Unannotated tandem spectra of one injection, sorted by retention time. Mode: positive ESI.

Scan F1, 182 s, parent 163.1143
163.1124|100
120.9795|24
93.0389|16
143.9767|14
107.0655|13
145.1106|13
146.1079|13
125.9879|12

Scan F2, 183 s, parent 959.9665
959.9699|100
418.8740|21
197.0402|19
842.6306|19
608.6904|18
821.6593|18
781.1592|18
196.9570|17
716.9332|15
957.9852|15
507.2235|14
832.7810|12
902.9846|10
348.8036|9
266.9984|8
633.0383|7

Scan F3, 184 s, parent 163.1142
163.1134|100
130.0503|19
95.0179|16
138.9903|14
144.0040|13
145.1075|9
128.0958|9
149.1790|4
131.0671|3

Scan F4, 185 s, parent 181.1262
163.1129|100
107.0851|34
162.1034|29
159.0644|29
122.0609|27
145.1066|27
164.1190|26
123.1038|24
163.0010|22
159.9608|21
139.9402|14

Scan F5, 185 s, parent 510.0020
507.5022|100
315.3854|40
386.9876|34
428.8384|33
498.4794|33
351.8252|32
400.8388|32
452.0082|32
120.0788|32
274.8533|31
463.0714|30
400.3716|28
498.9954|28
473.3148|28
388.8855|27
219.1012|26
412.2221|26
507.0034|25
480.4952|25
228.1531|24
415.0005|23
452.8075|23
436.9308|22
335.0400|22
453.1959|22
463.0195|22
213.0175|20
392.4073|20

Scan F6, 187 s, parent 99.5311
88.0229|100
91.0278|34
79.0171|34
90.0843|26
90.0170|15

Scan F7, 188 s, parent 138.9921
120.9787|100
102.9761|94
84.9590|38
138.9921|37

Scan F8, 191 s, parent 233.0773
233.0740|100
83.0472|38
101.0605|25
168.9276|23
230.9581|20
171.1203|19
216.9454|9
187.9270|7
211.9803|4

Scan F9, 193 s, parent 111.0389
97.0293|100
87.0027|65
109.0356|44
88.0183|5

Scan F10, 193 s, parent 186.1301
181.1259|100
163.1145|87
186.1293|87
123.1169|30
110.9749|28
167.1109|21
182.1331|18
135.1532|11
164.1130|11
168.9797|3

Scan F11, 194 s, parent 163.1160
163.1156|100
145.1024|20
132.0668|13
152.9883|12
145.0476|11
143.9932|8
148.9514|3
140.8856|3
149.1327|1

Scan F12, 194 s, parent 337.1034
337.1056|100
335.2289|46
187.1445|25
289.0741|21
243.0653|19
280.8229|18
282.0642|18
132.9913|15
298.0616|15
196.0932|13
243.0115|11
319.2363|7
319.2814|4

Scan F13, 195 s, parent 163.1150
163.1143|100
127.0934|26
84.9617|22
98.9859|22
139.0538|22
137.0585|20
107.0533|20
145.0993|18
124.9903|15
93.0350|14

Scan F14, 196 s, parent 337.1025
337.1040|100
330.3910|11
335.2218|10
228.8716|8
271.9243|8
259.1973|7
215.0240|7
212.9211|7
293.1222|6
308.9034|5
297.1003|5
101.0623|5
335.2539|4
313.0343|4
321.1320|4
290.1704|4
268.8705|3
159.1008|3
247.1045|2
309.0338|2

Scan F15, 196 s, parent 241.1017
172.9952|100
217.0735|59
223.0781|59
156.0051|59
181.0856|50
193.9464|49
153.0930|45
156.9987|41
205.0719|37
232.9228|21
138.9967|11

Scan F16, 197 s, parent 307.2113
307.2150|100
155.0194|21
171.0126|20
305.1977|18
265.0859|18
183.0463|17
166.8646|16
257.0822|16
162.9706|14
303.1809|14
223.1138|14
283.0977|12
272.9542|11
156.0197|11
240.1179|10
139.0206|9
264.1506|9
305.2426|8
188.8558|6
305.1463|6
117.0884|3

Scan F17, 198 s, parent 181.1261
163.1153|100
177.9733|33
169.0399|31
163.0710|28
119.0459|28
144.0884|27
164.1230|27
162.1006|25
95.0136|21
159.9685|19
163.1838|18
128.0905|17
181.1270|8

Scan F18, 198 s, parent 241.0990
241.0968|100
156.9949|30
172.9904|23
147.0618|17
223.0724|10
201.1136|8
146.9665|2

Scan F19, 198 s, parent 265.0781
265.0769|100
172.9892|32
245.0531|30
156.9987|24
223.0744|20
237.0800|19
243.0836|19
173.0076|19
230.9278|18
249.0325|17
238.0627|16
249.0792|14
105.0328|14
241.2842|6

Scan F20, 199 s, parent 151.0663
148.0623|100
140.0639|60
89.0597|51
95.0850|43
127.0494|7

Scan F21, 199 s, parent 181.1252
163.1119|100
181.1227|65
151.0694|34
145.1087|20
159.9611|19
162.0087|17
163.0003|16
165.1159|14

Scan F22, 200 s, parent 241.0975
122.9907|100
156.0193|69
173.0024|67
174.9928|61
223.0940|60
154.9861|57
174.0334|46
239.1539|40
165.1067|21

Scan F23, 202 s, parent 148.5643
140.0625|100
129.9724|92
119.0457|90

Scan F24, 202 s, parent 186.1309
163.1164|100
181.1250|92
75.0245|15
128.0963|14
117.0779|13
125.0558|13
94.0324|12
162.0061|12
144.0011|11
123.0820|11
161.1032|10
145.1029|10
146.0931|8
132.9648|7

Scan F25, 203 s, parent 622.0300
622.0285|100
203.0827|12
168.0031|11
385.0286|11
588.7262|10
258.1186|10
171.0393|9
427.8409|9
295.0286|9
535.9077|9
227.9276|9
582.2432|9
323.8470|8
458.8641|8
559.0234|8
526.8828|8
600.9476|7
275.0051|7
289.9485|7
618.9318|7
247.9378|6
370.9759|6
558.0229|6
415.2486|6
391.1945|6
414.9630|6
573.0217|6
266.0798|6

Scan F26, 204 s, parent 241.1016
241.1022|100
156.9997|19
173.0154|12
229.0876|12
223.0695|9
191.0004|8
199.0274|8
105.0295|7
172.0162|6
175.9978|5
172.9894|2

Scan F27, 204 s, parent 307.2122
307.2111|100
171.0158|25
246.2043|22
223.1112|22
171.0300|20
288.9254|17
225.1237|14
250.0788|14
230.2343|14
290.1851|13
252.9768|12
205.0964|12
137.0082|10
283.0892|9
202.8977|9
303.9666|4

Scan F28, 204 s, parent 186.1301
163.1147|100
186.1296|49
181.1266|40
145.1038|21
166.9755|17
162.9647|15
179.9713|9

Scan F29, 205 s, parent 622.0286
622.0252|100
583.6840|12
585.3503|11
90.0590|11
260.9910|11
126.9503|11
540.0139|10
409.3629|10
309.9525|9
354.9506|9
571.0901|9
389.1569|9
312.0595|9
223.0063|9
524.5371|8
559.0404|8
290.9698|8
247.9962|8
393.9810|8
269.9288|8
313.0771|8
582.8642|8
460.2174|8
482.8934|8
486.7817|8
620.3264|7
400.9464|7
228.9641|7

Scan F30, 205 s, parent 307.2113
307.2116|100
239.1053|26
101.0635|20
305.0609|18
191.9773|18
169.0978|15
240.1114|14
155.0176|14
171.0158|13
121.0096|12
181.0499|12
227.2054|12
305.2481|12
265.0746|11
193.1187|10
247.2427|10
226.9922|10
252.0560|8
157.0151|3
218.1730|2

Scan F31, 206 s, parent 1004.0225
943.9889|100
838.8733|14
251.1209|14
695.7483|13
712.8577|12
764.8984|12
308.1546|11
498.8459|11
888.6819|10
427.1342|10
558.9896|10
943.8729|10
564.2328|9
636.3509|9
848.7253|8
946.0104|8
731.1562|8
866.0351|7
949.6483|7
780.6571|7
334.9639|7
944.2724|7
758.7814|7
934.9571|7
914.1006|7
585.7876|6
946.0557|6
297.2060|6

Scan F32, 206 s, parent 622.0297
622.0311|100
336.9591|11
487.3291|10
319.1039|10
533.2357|8
391.9805|8
519.9031|8
323.2354|8
455.9833|7
360.8739|7
186.9553|6
174.1362|6
494.9693|6
475.9973|6
540.9485|6
564.0474|6
276.8961|6
331.3911|6
267.9476|6
350.8604|6
182.9676|5
345.8059|5
558.0145|5
393.9706|5
311.9406|5
585.1104|5
289.9462|5
331.9604|5

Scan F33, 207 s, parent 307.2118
307.2096|100
223.1154|37
291.9223|20
239.1096|18
227.1560|16
283.9622|16
241.1086|15
266.0418|15
285.0003|14
171.0157|14
212.9210|14
259.0401|13
244.0874|13
305.1746|13
224.1207|12
137.0057|11
246.0061|10
219.0830|10
299.9905|10
305.2762|9
231.8889|9
287.7965|7
135.1181|6
233.7689|6
227.8506|3

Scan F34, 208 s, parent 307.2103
171.0137|100
305.2452|32
221.0998|28
273.0832|28
234.1193|27
239.1168|26
227.0030|24
223.1160|20
139.9863|19
207.1381|19
189.0335|18
172.0123|18
269.9291|18
263.0448|17
213.0092|16
290.9132|15
291.0806|15
289.1290|14
240.1138|13
263.1104|10
207.0636|9
305.1595|8
195.9032|7

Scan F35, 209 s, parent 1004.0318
943.9834|100
944.9915|36
944.0731|27
218.9074|14
728.0334|14
156.0739|13
337.0919|12
705.9282|12
771.2321|12
639.3908|11
486.6927|10
767.9722|10
1001.9362|10
356.0321|9
703.2215|9
944.9368|9
86.1171|8
906.9223|7
968.7464|7
880.7504|7
624.9282|7
953.6324|7
574.9504|6
957.0846|4
945.9998|4
919.8314|3

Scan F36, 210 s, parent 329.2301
329.2311|100
236.1734|9
143.1058|8
291.1880|7
151.0720|7
266.9513|7
312.9447|7
327.1109|6
240.8872|6
265.0839|5
311.2250|5
276.9102|5
277.1369|5
304.0680|4
234.8966|4
244.9361|4

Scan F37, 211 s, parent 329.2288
329.2302|100
258.8954|19
222.9025|15
294.9310|13
275.0735|11
326.9583|11
298.8882|10
295.2243|9
301.2841|8
179.1028|7
327.0531|7
271.1072|6
224.8945|2

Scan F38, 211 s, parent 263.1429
255.1066|100
222.0216|99
183.0850|98
247.0739|98
172.9870|92
86.0654|89
200.1040|89
241.0927|85
242.1040|80
239.9386|79
167.0545|38

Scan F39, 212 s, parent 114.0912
114.0908|100
114.0553|18
113.9616|10

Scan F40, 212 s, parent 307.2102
307.2143|100
239.1114|14
298.8303|10
223.1165|10
133.0064|10
218.1900|8
206.1246|7
91.0764|7
161.1228|6
261.0262|6
247.1313|6
255.1518|6
108.0705|6
145.1208|6
305.0498|6
237.0619|5
121.0131|5
154.0016|5
171.0093|5
229.0556|4
137.0094|4
218.8622|4
172.9898|4
155.0233|2
229.0806|2
265.1389|1

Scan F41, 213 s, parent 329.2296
329.2296|100
121.0997|9
311.0483|8
312.9234|8
270.9164|8
179.1113|8
311.8401|7
226.9913|7
327.2192|7
276.9071|6
273.9903|3

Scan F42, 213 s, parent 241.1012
241.0984|100
224.0750|23
156.9926|22
185.9105|19
223.1740|19
138.9838|14
173.0105|13
224.1358|11
214.9248|9
154.9824|7
196.1986|6

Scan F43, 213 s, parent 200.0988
176.9763|100
140.9615|45
153.0169|12
119.0828|6

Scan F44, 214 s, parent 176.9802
176.9765|100
140.9770|31
159.9693|25
150.0443|21
140.9624|19
138.9631|12
158.9759|6

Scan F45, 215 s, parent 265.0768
241.0952|100
123.1235|66
229.0533|65
198.9947|61
131.9987|43
212.9188|43
250.9625|41
157.0074|37
248.0665|37
207.0753|35
248.1251|30
239.0636|25

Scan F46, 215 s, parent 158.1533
158.1497|100
117.0045|31
128.0478|30

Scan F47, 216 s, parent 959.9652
723.6576|100
223.8791|75
548.3127|66
798.3248|65
459.8919|62
543.8093|62
83.0230|60
240.0923|60
509.8021|57
388.1462|56
375.0130|55
878.8096|54
679.9176|52
849.9834|52
485.2297|49
857.7023|43
876.8723|42
692.2162|38
895.3419|38
957.9749|36
763.6770|36
492.9326|25
796.9509|25
841.1351|18
922.0787|17
725.2230|13

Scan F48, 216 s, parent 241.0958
138.9926|100
156.9972|65
214.9325|59
130.0177|51
181.0813|46
132.9631|36
152.9491|31
180.1367|28
180.0627|28
174.9901|27
165.0885|13

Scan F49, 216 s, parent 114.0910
114.0933|100
97.0091|17

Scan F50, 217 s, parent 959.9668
959.9757|100
816.9717|29
157.0871|26
779.1907|25
938.1107|25
763.4103|22
129.0512|22
584.8644|21
484.9402|19
855.7848|17
360.8565|17
950.0053|16
460.7962|16
483.7784|16
771.7017|15
942.6531|15
337.0102|14
502.4560|13
765.9216|12
881.9852|12
782.8554|12
850.8350|10
461.2901|10
894.6832|9
623.2136|8
825.9532|8
942.8953|8
880.7454|3

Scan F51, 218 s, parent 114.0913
114.0897|100
97.0647|8

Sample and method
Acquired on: maXis
Run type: blank
Method: C18 reverse phase, ESI positive, maXis
Data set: Shiseido skin samples
